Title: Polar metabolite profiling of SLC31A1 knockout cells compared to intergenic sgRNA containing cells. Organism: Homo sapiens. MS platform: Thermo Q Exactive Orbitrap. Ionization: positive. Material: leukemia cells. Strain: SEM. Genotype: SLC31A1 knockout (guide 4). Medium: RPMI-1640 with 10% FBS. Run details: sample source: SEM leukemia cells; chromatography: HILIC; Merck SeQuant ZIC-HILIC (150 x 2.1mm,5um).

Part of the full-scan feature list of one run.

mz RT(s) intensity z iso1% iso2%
336.310 99 6.8e5 - - -
482.404 99 6.5e5 - - -
678.504 99 6.4e5 - - -
287.236 99 6.2e5 - - -
173.132 99 5.9e5 - - -
369.351 99 5.8e5 - - -
799.601 99 5.1e5 - - -
570.457 99 5.1e5 - - -
84.396 99 4.8e5 - - -
227.183 99 4.4e5 - - -
189.164 99 4.1e5 - - -
408.368 99 4.0e5 - - -
84.618 99 3.9e5 - - -
749.619 99 3.8e5 - - -
466.409 99 3.4e5 - - -
82.955 99 2.9e5 - - -
136.087 99 2.8e5 - - -
828.550 99 2.8e5 - - -
772.618 100 2.0e6 - - -
770.564 100 1.5e6 1 54 -
716.556 100 1.3e6 - - -
125.000 100 9.8e5 - - -
720.550 100 7.9e5 - - -
305.247 100 7.9e5 - - -
78.174 100 6.9e5 - - -
87.398 100 5.9e5 - - -
702.537 100 5.4e5 - - -
664.526 100 4.9e5 - - -
732.580 100 4.5e5 - - -
334.310 100 4.4e5 - - -
689.557 100 3.5e5 - - -
84.283 100 3.1e5 - - -
740.556 100 2.6e5 - - -
815.633 101 1.8e6 - - -
724.525 101 1.7e6 - - -
701.555 101 1.5e6 - - -
800.613 101 1.4e6 1 50 -
424.362 101 1.4e6 1 21 -
798.631 101 1.1e6 - - -
354.336 101 1.0e6 - - -
675.541 101 8.4e5 1 48 -
730.571 101 6.9e5 - - -
526.431 101 6.6e5 - - -
370.331 101 6.4e5 - - -
165.082 101 6.2e5 - - -
392.253 101 4.5e5 - - -
758.598 101 4.3e5 - - -
614.482 101 4.2e5 - - -
759.605 101 3.8e5 - - -
82.951 101 3.5e5 - - -
140.011 101 3.4e5 - - -
350.326 101 3.3e5 - - -
78.285 101 3.3e5 - - -
98.984 101 3.2e5 - - -
275.258 101 3.1e5 - - -
364.342 101 3.1e5 - - -
339.216 101 2.8e5 - - -
78.503 101 2.6e5 - - -
352.159 103 1.8e6 - - -
149.051 103 1.7e6 - - -
813.681 103 1.7e6 1 55 -
718.536 103 1.5e6 1 55 -
387.192 103 1.1e6 - - -
778.571 103 1.1e6 1 53 -
329.004 103 1.1e6 - - -
380.336 103 8.8e5 - - -
863.628 103 8.6e5 - - -
149.048 103 8.2e5 - - -
275.112 103 8.2e5 - - -
731.604 103 7.2e5 - - -
742.536 103 6.9e5 - - -
149.040 103 6.1e5 - - -
449.148 103 5.5e5 - - -
368.315 103 5.5e5 - - -
319.284 103 5.0e5 - - -
386.326 103 5.0e5 - - -
285.225 103 4.7e5 - - -
313.321 103 4.5e5 - - -
388.211 103 4.3e5 - - -
824.613 103 4.1e5 - - -
87.509 103 3.9e5 - - -
765.523 103 3.6e5 - - -
692.521 103 3.1e5 - - -
333.300 103 3.1e5 - - -
90.290 103 2.8e5 - - -
774.634 104 1.8e6 1 53 -
406.999 104 1.7e6 - - -
149.069 104 1.6e6 - - -
209.153 104 9.2e5 - - -
321.242 104 8.3e5 - - -
466.175 104 7.1e5 - - -
350.305 104 4.8e5 - - -
764.556 104 4.8e5 - - -
315.274 104 4.7e5 - - -
363.310 104 4.7e5 - - -
733.589 104 4.3e5 - - -
824.649 104 4.0e5 - - -
728.556 104 3.6e5 - - -
251.164 104 3.3e5 - - -
329.211 104 3.3e5 - - -
163.132 104 3.2e5 - - -
268.198 104 2.6e5 - - -
85.394 104 2.5e5 - - -
376.175 105 1.5e6 1 23 -
866.037 105 9.1e5 - - -
502.040 105 7.5e5 - - -
702.562 105 6.5e5 - - -
234.157 105 5.2e5 - - -
781.590 105 4.0e5 - - -
337.237 105 3.5e5 - - -
530.287 106 6.6e5 - - -
397.178 106 5.6e5 - - -
811.665 106 5.5e5 - - -
799.637 106 5.2e5 1 53 -
280.263 106 4.1e5 - - -
721.555 106 4.0e5 - - -
817.647 106 4.0e5 - - -
148.051 106 3.7e5 - - -
731.574 106 3.5e5 - - -
78.779 106 3.4e5 - - -
298.200 106 2.6e5 - - -
841.646 106 2.4e5 - - -
327.008 107 9.4e5 - - -
378.968 107 9.3e5 - - -
215.143 107 8.6e5 - - -
332.128 107 8.2e5 - - -
235.169 107 7.8e5 - - -
106.013 107 7.6e5 - - -
721.591 107 6.1e5 - - -
306.125 107 5.7e5 - - -
438.972 107 5.5e5 - - -
870.993 107 5.4e5 - - -
107.085 107 3.9e5 - - -
293.174 107 3.8e5 - - -
135.117 107 3.8e5 - - -
693.560 107 3.6e5 - - -
329.138 107 3.0e5 - - -
332.308 107 2.8e5 - - -
648.627 107 2.8e5 - - -
81.045 107 2.8e5 - - -
299.161 107 2.7e5 - - -
538.519 107 2.6e5 - - -
233.153 108 2.1e6 - - -
279.159 108 1.5e6 - - -
446.992 108 1.4e6 - - -
319.226 108 1.2e6 - - -
267.195 108 1.2e6 - - -
263.164 108 1.1e6 - - -
281.174 108 1.1e6 - - -
425.010 108 1.0e6 - - -
282.206 108 8.6e5 - - -
297.242 108 7.7e5 - - -
295.226 108 6.9e5 - - -
247.169 108 6.9e5 - - -
171.138 108 6.9e5 - - -
429.150 108 6.7e5 - - -
277.216 108 5.7e5 - - -
315.268 108 5.6e5 - - -
87.734 108 5.4e5 - - -
221.117 108 5.2e5 - - -
345.205 108 4.6e5 - - -
99.055 108 4.3e5 - - -
462.966 108 3.9e5 - - -
162.076 108 3.9e5 - - -
291.195 108 3.7e5 - - -
211.180 108 3.5e5 - - -
285.184 108 3.2e5 - - -
287.200 108 2.9e5 - - -
284.221 110 2.0e6 - - -
218.138 110 1.6e6 - - -
524.371 110 1.6e6 1 39 -
315.107 110 1.5e6 - - -
101.060 110 1.2e6 - - -
522.355 110 8.4e5 - - -
249.185 110 7.4e5 - - -
209.117 110 5.7e5 - - -
315.098 110 5.4e5 - - -
187.148 110 4.9e5 - - -
237.112 110 4.6e5 - - -
271.205 110 3.2e5 - - -
305.211 110 3.0e5 - - -
295.190 110 3.0e5 - - -
313.237 110 3.0e5 - - -
131.086 110 2.8e5 - - -
149.012 111 2.1e6 - - -
315.195 111 1.3e6 1 24 -
149.071 111 9.4e5 - - -
279.231 111 6.6e5 - - -
549.978 111 6.4e5 - - -
346.164 111 6.4e5 - - -
118.068 111 6.2e5 - - -
266.183 111 6.1e5 - - -
269.138 111 4.4e5 - - -
95.085 111 3.8e5 - - -
119.085 111 3.8e5 - - -
177.091 111 3.5e5 - - -
316.211 111 3.5e5 - - -
309.206 111 2.9e5 - - -
235.154 111 2.9e5 - - -
83.049 111 2.6e5 - - -
